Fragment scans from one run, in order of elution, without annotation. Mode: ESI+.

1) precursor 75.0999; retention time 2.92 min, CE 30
peaks = [(75.0998, 100)]

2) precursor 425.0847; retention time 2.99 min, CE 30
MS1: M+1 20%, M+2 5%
peaks = [(184.0739, 3), (263.0319, 7), (425.0852, 100)]

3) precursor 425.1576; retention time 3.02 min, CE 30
peaks = [(184.0726, 2), (263.0325, 1), (425.1560, 100)]

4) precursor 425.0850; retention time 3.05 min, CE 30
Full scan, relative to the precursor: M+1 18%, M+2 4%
peaks = [(177.2259, 3), (184.0737, 15), (367.1355, 5), (425.0854, 100)]

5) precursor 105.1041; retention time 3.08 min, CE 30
peaks = [(58.0653, 6), (59.0688, 9), (60.0811, 73), (61.0844, 100)]

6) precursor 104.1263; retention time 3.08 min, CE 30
peaks = [(58.0655, 8), (60.0811, 100)]

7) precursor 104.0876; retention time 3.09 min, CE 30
peaks = [(58.0655, 7), (59.0733, 3), (60.0811, 100)]

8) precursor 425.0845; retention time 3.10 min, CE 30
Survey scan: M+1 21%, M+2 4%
peaks = [(55.9777, 2), (86.0968, 3), (124.1202, 3), (184.0734, 12), (220.2395, 3), (220.2596, 2), (263.0328, 3), (367.1359, 30), (425.0846, 100)]

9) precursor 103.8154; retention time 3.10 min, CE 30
peaks = [(58.0655, 6), (60.0811, 100)]

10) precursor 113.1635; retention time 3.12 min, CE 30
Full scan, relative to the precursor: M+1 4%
peaks = [(69.1374, 26), (113.1635, 100)]

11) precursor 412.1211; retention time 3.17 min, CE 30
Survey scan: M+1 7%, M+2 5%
peaks = [(59.0607, 100)]

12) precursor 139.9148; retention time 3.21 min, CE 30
peaks = [(67.9547, 100)]

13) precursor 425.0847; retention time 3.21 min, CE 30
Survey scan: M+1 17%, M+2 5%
peaks = [(77.9978, 4), (86.9446, 4), (184.0735, 20), (263.0300, 6), (367.1383, 9), (379.8791, 4), (425.0850, 100)]

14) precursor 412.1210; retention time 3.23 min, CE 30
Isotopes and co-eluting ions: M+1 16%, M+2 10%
peaks = [(59.0607, 100)]

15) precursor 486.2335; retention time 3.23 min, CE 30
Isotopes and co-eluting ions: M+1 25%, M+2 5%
peaks = [(55.0546, 3), (83.0856, 11), (100.1121, 100)]

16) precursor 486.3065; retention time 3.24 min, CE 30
peaks = [(83.0856, 8), (100.1120, 100)]

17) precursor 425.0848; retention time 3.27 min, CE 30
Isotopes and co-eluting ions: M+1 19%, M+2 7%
peaks = [(114.9941, 1), (147.1299, 1), (184.0738, 7), (263.0318, 8), (267.2233, 1), (342.8434, 1), (352.1494, 1), (367.1385, 1), (425.0844, 100)]

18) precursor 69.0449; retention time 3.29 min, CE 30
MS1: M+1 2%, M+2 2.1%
peaks = [(69.0448, 100)]

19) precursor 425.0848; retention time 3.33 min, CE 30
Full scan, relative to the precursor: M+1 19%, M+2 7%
peaks = [(184.0734, 6), (259.9867, 3), (263.0311, 11), (425.0837, 100)]

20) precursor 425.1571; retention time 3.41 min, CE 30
peaks = [(60.9867, 2), (184.0737, 3), (263.0314, 3), (425.1577, 100)]

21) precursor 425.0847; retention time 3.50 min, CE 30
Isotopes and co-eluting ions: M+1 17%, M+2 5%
peaks = [(69.9565, 3), (76.0239, 3), (77.0579, 3), (85.8969, 3), (184.0736, 21), (269.3277, 3), (314.0080, 3), (367.1351, 24), (425.0853, 100)]

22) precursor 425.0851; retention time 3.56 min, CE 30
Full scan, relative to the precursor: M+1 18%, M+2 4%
peaks = [(82.0816, 10), (117.1516, 8), (184.0731, 39), (218.0607, 35), (218.0834, 10), (367.1362, 14), (379.1194, 9), (425.0843, 100)]

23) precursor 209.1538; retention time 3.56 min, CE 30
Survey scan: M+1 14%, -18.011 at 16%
peaks = [(55.0546, 31), (70.0653, 5), (81.0699, 8), (83.0492, 47), (83.0856, 34), (93.0700, 10), (95.0493, 12), (95.0856, 11), (97.0650, 15), (97.1012, 8), (107.0856, 19), (109.0649, 30), (109.1013, 27), (111.0806, 8), (121.1012, 16), (123.0806, 6), (123.1168, 9), (125.0962, 18), (131.0856, 11), (133.1012, 24), (135.0801, 6), (145.1014, 6), (149.0963, 14), (149.1079, 7), (149.1328, 13), (150.0909, 10), (151.1121, 57), (153.0912, 22), (163.1495, 5), (167.1432, 100), (173.1328, 13), (177.0443, 17), (191.1065, 6), (191.1435, 20), (192.1132, 10), (209.1561, 75)]

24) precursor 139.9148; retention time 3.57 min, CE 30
peaks = [(117.9985, 97), (122.0425, 100)]

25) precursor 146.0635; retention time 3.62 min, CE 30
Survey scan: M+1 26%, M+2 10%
peaks = [(55.0546, 57), (59.9915, 4), (61.0109, 51), (65.0056, 19), (69.0862, 5), (75.0263, 8), (75.0680, 4), (81.0332, 11), (82.0653, 48), (87.0264, 36), (98.0602, 40), (100.0754, 8), (101.0420, 47), (129.0367, 10), (146.0629, 100)]

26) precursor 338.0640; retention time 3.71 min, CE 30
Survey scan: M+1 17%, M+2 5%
peaks = [(121.9211, 8), (137.9360, 8), (141.0917, 34), (159.0553, 33), (239.0397, 11), (297.7360, 8), (338.0641, 100)]

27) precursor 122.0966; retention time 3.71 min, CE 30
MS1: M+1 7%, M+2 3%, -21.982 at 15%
peaks = [(79.0539, 1), (122.0966, 100)]

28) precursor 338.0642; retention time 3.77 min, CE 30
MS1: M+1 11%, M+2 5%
peaks = [(97.1009, 6), (112.1538, 4), (123.0799, 5), (141.0916, 9), (159.0553, 9), (176.0711, 7), (338.0642, 100)]

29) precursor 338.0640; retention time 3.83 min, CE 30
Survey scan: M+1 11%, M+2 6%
peaks = [(153.9634, 5), (159.0554, 21), (338.0642, 100)]

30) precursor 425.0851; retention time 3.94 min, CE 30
peaks = [(263.0684, 100), (286.7726, 14)]

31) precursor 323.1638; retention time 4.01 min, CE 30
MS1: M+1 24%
peaks = [(84.0809, 100), (164.0740, 65), (323.1636, 61)]

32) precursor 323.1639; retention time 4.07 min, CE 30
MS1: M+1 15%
peaks = [(84.0809, 100), (164.0741, 61), (323.1637, 41)]

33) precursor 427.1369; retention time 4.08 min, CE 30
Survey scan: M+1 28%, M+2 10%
peaks = [(75.8457, 6), (78.1901, 7), (94.4052, 5), (107.2550, 6), (133.6293, 7), (194.6008, 7), (214.0380, 59), (265.0847, 100)]

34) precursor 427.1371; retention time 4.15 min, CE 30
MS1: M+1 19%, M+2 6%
peaks = [(172.1266, 13), (226.0628, 10), (265.0846, 100)]

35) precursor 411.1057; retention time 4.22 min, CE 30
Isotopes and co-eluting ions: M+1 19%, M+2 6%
peaks = [(50.0675, 2), (110.0602, 5), (184.0736, 11), (249.1106, 21), (411.1072, 100)]

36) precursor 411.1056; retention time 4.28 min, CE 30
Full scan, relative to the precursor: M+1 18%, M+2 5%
peaks = [(56.0479, 2), (86.0961, 7), (110.0594, 11), (121.1001, 2), (142.1099, 2), (159.8024, 2), (184.0735, 32), (200.2257, 2), (213.7605, 9), (213.7857, 7), (241.0060, 2), (249.1081, 8), (303.2291, 2), (359.2570, 2), (411.1037, 100)]

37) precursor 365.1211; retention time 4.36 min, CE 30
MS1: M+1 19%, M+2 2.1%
peaks = [(136.0612, 2), (165.0359, 1), (185.0426, 3), (202.0592, 1), (203.0486, 1), (207.0643, 2), (259.0599, 1), (365.1186, 100)]

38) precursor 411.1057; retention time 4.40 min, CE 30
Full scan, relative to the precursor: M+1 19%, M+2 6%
peaks = [(110.0598, 2), (165.1033, 2), (184.0730, 2), (236.2770, 2), (411.1053, 100)]

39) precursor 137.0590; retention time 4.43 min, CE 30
peaks = [(95.0435, 31), (120.0396, 100)]

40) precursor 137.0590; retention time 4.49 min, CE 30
peaks = [(95.0435, 40), (120.0394, 100)]

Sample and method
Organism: Arabidopsis thaliana
Acquired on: Thermo Q Exactive HF hybrid Orbitrap
Material: plant tissue
Method: HILIC amide, positive mode
Data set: Arabidopsis Nit1 knockout metabolomics
